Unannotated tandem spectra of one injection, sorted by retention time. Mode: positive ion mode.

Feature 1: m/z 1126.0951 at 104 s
153.0408/10.8
188.0488/31.8
189.0553/23.2
203.0448/12.2
204.8079/11.6
205.0758/100.0
206.0778/32.6
265.0311/9.2
360.2011/13.8
587.3201/9.4
613.2891/13.0
690.1776/12.0
787.2725/9.4
792.1718/12.4
916.1365/17.8
925.7950/10.4
1025.9611/10.2
1119.8331/10.4

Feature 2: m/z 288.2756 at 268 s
55.0617/10.4
79.0126/8.7
85.0661/14.8
88.0356/23.1
88.0580/12.5
102.0652/16.2
106.0522/83.2
106.0839/15.4
107.0569/15.0
119.0538/13.5
142.0417/13.1
154.0363/11.9
163.0025/12.7
172.0735/11.6
174.0169/10.6
244.2493/11.0
249.1142/12.1
288.2743/100.0

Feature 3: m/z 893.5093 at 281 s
191.0098/17.4
217.1115/17.7
219.0787/17.7
229.1321/100.0
231.0984/17.4
261.1296/19.0
324.3676/17.4
342.2310/20.3
434.1503/17.9
444.2282/17.9
456.2812/21.1
463.3347/17.1
484.3069/20.1
547.8141/22.7
585.3148/31.0
612.3647/19.0
850.4507/17.1
868.5198/25.1

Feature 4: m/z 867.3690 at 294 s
453.1592/100.0
454.1638/27.7
455.1603/12.7

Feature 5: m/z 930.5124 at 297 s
229.0866/4.0
229.1160/5.7
358.1622/19.8
393.7035/4.1
437.1688/5.2
457.2302/5.6
516.3002/100.0
517.3040/24.6
517.3604/5.5
517.4125/4.3
518.3168/6.3

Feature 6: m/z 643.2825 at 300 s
95.0478/15.8
105.0438/14.2
145.0767/13.1
184.0601/22.7
187.1248/14.6
203.1656/23.3
263.0411/14.0
268.9651/14.4
283.0040/100.0
284.1457/13.7
300.2387/13.3
339.2866/13.7
355.9052/14.0
362.2562/15.0
437.1833/19.8
447.2202/14.4
641.2538/17.5
641.4702/13.3

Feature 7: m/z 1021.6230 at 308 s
86.0594/11.5
91.8870/14.7
104.0758/13.0
184.0492/100.0
483.2350/11.7
502.3836/11.9
507.2477/14.6
520.3301/59.2
521.3411/14.9
542.3167/50.8
544.3304/67.2
545.3420/33.3
552.8826/12.0
566.3209/14.7
590.3236/12.7
619.2653/11.5
668.3862/12.5
756.5455/12.7

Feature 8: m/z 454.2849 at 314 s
84.0437/16.3
95.0496/14.8
95.1078/12.8
109.0666/23.8
117.0594/16.3
123.0903/13.2
135.0834/13.5
173.1338/14.1
176.0816/17.2
192.8024/13.7
195.0867/12.8
215.1061/13.5
239.2210/13.7
257.2310/17.4
280.2476/13.5
312.2383/26.0
313.2594/100.0
314.2619/29.2

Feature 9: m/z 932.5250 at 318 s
459.2410/11.2
518.3170/100.0
519.3194/27.9
520.3264/7.6

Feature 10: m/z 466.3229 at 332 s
46.0472/8.3
79.0869/8.6
84.0438/8.6
97.0651/13.9
98.9480/23.9
107.0529/12.5
125.1019/7.9
154.9879/8.1
205.0017/7.9
247.1194/8.0
292.2860/100.0
293.2872/48.5
310.2967/17.2
311.3065/12.5
327.2725/9.9
337.0989/9.3
390.2670/17.5
464.3083/9.9

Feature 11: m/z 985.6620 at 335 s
104.0768/17.3
184.0485/19.6
471.2943/7.5
480.2996/7.9
485.2614/8.0
486.2896/9.1
502.3028/9.4
504.3706/11.2
508.3723/10.9
509.3678/9.2
522.3494/100.0
523.3535/30.5
523.4051/9.2
524.2771/9.8
524.3589/15.4
545.3372/9.7
548.3628/9.9
782.5611/9.1

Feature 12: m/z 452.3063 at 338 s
76.0046/8.4
98.9452/8.0
119.0546/14.9
125.8748/9.5
135.0490/7.9
145.0744/8.3
154.8963/10.9
169.1441/7.4
174.0929/8.4
186.1146/8.5
190.8037/8.5
280.2837/100.0
281.2870/19.1
282.2804/7.3
298.2957/22.9
299.2986/13.5
378.2677/11.7
378.3310/7.4

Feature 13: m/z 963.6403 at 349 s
216.0466/4.3
341.2920/21.5
342.2988/9.4
421.2603/7.1
464.3080/16.6
465.3006/4.8
466.3026/4.5
482.3175/100.0
483.3210/29.4
484.3231/5.9
685.4258/4.6

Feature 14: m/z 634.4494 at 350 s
89.0179/16.4
97.0651/15.5
110.0381/16.0
118.8716/16.2
147.0482/17.1
166.0680/15.2
184.0493/100.0
191.0729/17.9
209.0910/14.5
210.0740/14.8
228.0828/14.5
248.1892/17.1
273.2160/21.4
291.2142/34.8
335.2488/25.2
337.0906/37.6
447.2540/15.7
578.2025/17.1

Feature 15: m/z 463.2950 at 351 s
111.0081/6.3
111.0794/3.6
115.0566/5.5
120.0539/4.0
122.0404/4.0
127.0049/6.7
149.0577/4.2
168.0107/4.3
171.0335/4.2
206.0961/4.5
243.1132/4.0
257.9872/3.8
263.7704/4.1
320.2094/3.6
335.2050/3.8
337.1516/3.6
377.1807/4.0
463.2969/100.0

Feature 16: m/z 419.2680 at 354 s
45.9001/6.8
93.0248/8.9
121.0669/8.1
127.0038/5.7
132.0616/6.7
133.0712/8.1
171.0343/7.1
198.9464/7.8
225.1523/6.3
227.1139/6.0
265.1185/6.5
291.6986/10.1
293.1224/6.8
296.2253/8.4
362.2907/10.1
365.6777/5.6
414.9482/6.3
419.2699/100.0

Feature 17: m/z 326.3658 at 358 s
85.0650/4.3
93.0383/4.2
147.9407/4.0
184.1827/16.5
186.1979/100.0
187.2017/8.1
284.2430/4.1
326.3659/71.4

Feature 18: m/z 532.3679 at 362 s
103.9846/10.6
104.0734/46.5
146.9589/17.4
167.9643/10.5
176.9614/9.7
180.7932/8.8
185.0229/8.8
187.1302/9.6
194.9731/15.1
233.0638/9.1
341.3167/9.4
341.3550/11.6
367.3104/13.4
374.4352/9.1
471.2784/37.7
473.2949/100.0
474.2970/54.4
532.3669/9.9

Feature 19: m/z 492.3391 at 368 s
81.0337/21.5
98.9495/32.8
140.0360/32.5
144.0535/20.4
154.9876/22.6
186.8911/21.9
223.0930/23.0
226.2399/22.6
242.2337/38.0
242.2690/44.9
320.3193/100.0
321.3231/41.2
338.3297/44.5
339.3288/58.7
361.1944/19.7
403.3554/21.2
413.3139/21.2
418.2985/30.7

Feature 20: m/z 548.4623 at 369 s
88.0365/6.2
106.0538/5.0
134.8294/5.1
170.1695/5.9
203.1214/5.5
219.1542/49.4
219.1812/5.6
220.1573/7.4
220.1892/7.8
270.1597/6.2
270.2627/100.0
270.3198/5.0
271.2673/20.0
352.0004/5.1
394.3997/5.0
414.7739/5.6
545.2247/5.0
548.4598/74.3

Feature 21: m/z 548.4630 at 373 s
119.0581/12.4
184.0541/21.4
196.8739/13.0
203.1299/13.4
219.1538/31.3
220.1717/13.8
227.0840/16.6
259.1461/13.4
270.2654/100.0
270.3167/20.0
271.2739/29.9
288.2654/21.4
290.1152/12.8
305.1983/14.4
447.3262/17.2
464.5161/12.4
475.3804/13.8
548.4606/60.3

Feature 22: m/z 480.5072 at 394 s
84.9921/8.7
85.9949/15.2
107.0528/8.4
133.0736/7.9
151.1186/8.0
167.9902/7.9
180.1497/8.3
208.1507/9.7
228.2148/16.8
244.2430/8.4
254.2692/10.4
256.2483/22.8
271.2722/8.5
283.1615/8.0
286.2914/8.5
326.3469/10.0
339.2759/8.7
480.5055/100.0

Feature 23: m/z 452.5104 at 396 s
99.0481/9.2
109.0683/7.8
121.0736/7.9
137.0202/6.6
200.1819/9.2
249.1706/8.7
254.2679/11.6
286.1097/6.4
289.0125/6.8
314.1269/7.0
327.0907/7.8
341.3005/8.6
355.2832/7.9
357.4411/6.5
383.3161/6.8
445.5152/7.5
450.4646/9.6
452.5121/100.0

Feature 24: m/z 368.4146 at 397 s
53.0420/12.3
91.0142/11.1
107.0507/10.7
111.0878/11.1
119.0560/13.7
131.0536/10.9
135.0790/13.1
145.0432/12.1
147.0918/19.1
175.1245/13.5
190.1451/12.5
201.1416/14.3
203.1923/13.5
208.0531/13.1
251.7853/12.9
281.1178/11.1
324.3130/23.9
368.4145/100.0

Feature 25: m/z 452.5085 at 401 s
105.0357/8.0
149.1062/9.0
187.0140/27.9
188.0163/8.0
198.1592/8.0
202.1986/11.2
214.2323/9.8
217.0966/11.5
228.2136/14.4
228.2478/7.7
267.1488/8.0
272.1273/8.2
301.1969/8.2
306.0852/8.2
319.1147/11.3
345.1414/8.1
361.1866/7.8
452.5096/100.0

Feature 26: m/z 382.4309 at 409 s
109.0725/7.6
111.0439/5.8
116.8769/6.6
186.2015/5.6
200.1460/6.2
211.0610/5.5
214.2331/9.9
253.1376/6.1
254.0874/5.8
256.2502/6.3
258.8985/5.4
282.2625/6.5
305.2341/6.0
324.3156/5.5
332.2710/6.3
338.3321/6.8
379.9998/5.8
382.4308/100.0

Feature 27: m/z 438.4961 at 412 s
80.9122/3.2
110.0718/4.5
111.0504/3.5
116.0444/4.8
154.9857/4.0
177.0148/3.7
180.9676/3.5
183.0840/3.8
214.2314/5.8
214.2534/3.7
242.2666/3.5
270.3011/3.9
304.1795/3.3
317.3068/3.1
326.3727/4.0
412.6685/3.2
436.4448/3.7
438.4961/100.0

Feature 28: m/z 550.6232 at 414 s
97.0633/7.5
135.0918/9.7
177.0782/7.4
185.1640/7.3
197.1059/8.6
205.7742/6.9
231.1197/8.2
270.2585/10.5
271.9410/6.5
284.9915/6.6
295.2550/6.8
371.2003/6.5
478.5247/6.9
508.5359/12.8
534.5585/12.8
544.2056/7.4
546.9545/7.6
550.6264/100.0

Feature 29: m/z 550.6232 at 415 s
81.0283/7.7
96.1171/5.3
133.0506/6.0
176.9641/5.9
178.0608/5.8
201.0947/7.0
219.0049/7.7
221.2113/5.3
270.2926/6.4
282.2594/5.7
288.1781/6.4
506.5006/6.0
507.3063/6.0
508.5395/6.6
534.5482/7.4
535.5529/5.5
548.6114/12.4
550.6238/100.0

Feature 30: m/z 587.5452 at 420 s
95.0558/13.7
105.0318/12.7
106.0390/15.8
123.0885/16.1
166.0684/13.7
210.0744/12.7
232.0578/19.2
233.1889/14.4
236.2195/15.3
280.2456/12.5
289.2767/13.4
294.3027/12.0
298.2929/13.7
355.2389/12.7
475.7977/17.5
520.6885/13.9
585.4347/12.5
587.5455/100.0

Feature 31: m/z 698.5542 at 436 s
153.0311/12.8
181.0256/48.7
184.0498/28.8
191.0507/12.6
207.0454/44.7
209.0589/39.0
253.0526/100.0
254.0596/20.6
309.1168/18.1
313.2676/12.6
337.2551/25.6
339.2760/50.4
514.4534/13.0
552.3318/15.5
560.5098/13.1
638.4557/23.7
638.5134/13.3
664.4473/12.6

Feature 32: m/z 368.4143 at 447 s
85.0568/5.4
93.0325/6.7
119.0515/6.4
141.8615/5.9
157.0715/8.0
159.9301/7.4
201.1059/6.1
201.1369/6.5
224.1364/6.7
225.9139/6.7
268.1929/6.0
271.0002/6.0
281.1275/6.6
311.1177/6.4
347.2720/7.3
350.2012/6.5
366.3508/6.7
368.4125/100.0

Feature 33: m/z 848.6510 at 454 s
77.0937/7.3
145.0214/7.4
168.0465/6.6
184.0493/100.0
185.0532/14.4
504.3255/7.4
539.2711/8.0
599.4916/8.2
643.5865/11.4
665.5883/7.3
666.6086/9.4
721.4918/8.7
723.4836/7.7
735.5548/7.1
782.5613/12.6
783.5578/7.8
793.6121/6.9
848.6514/13.7

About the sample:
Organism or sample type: Homo sapiens
Acquired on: maXis
Sample: method: C18 reversed-phase, positive ESI, maXis qTOF; material: sputum
Study: Cross Sectional CF Sputum Samples
MassIVE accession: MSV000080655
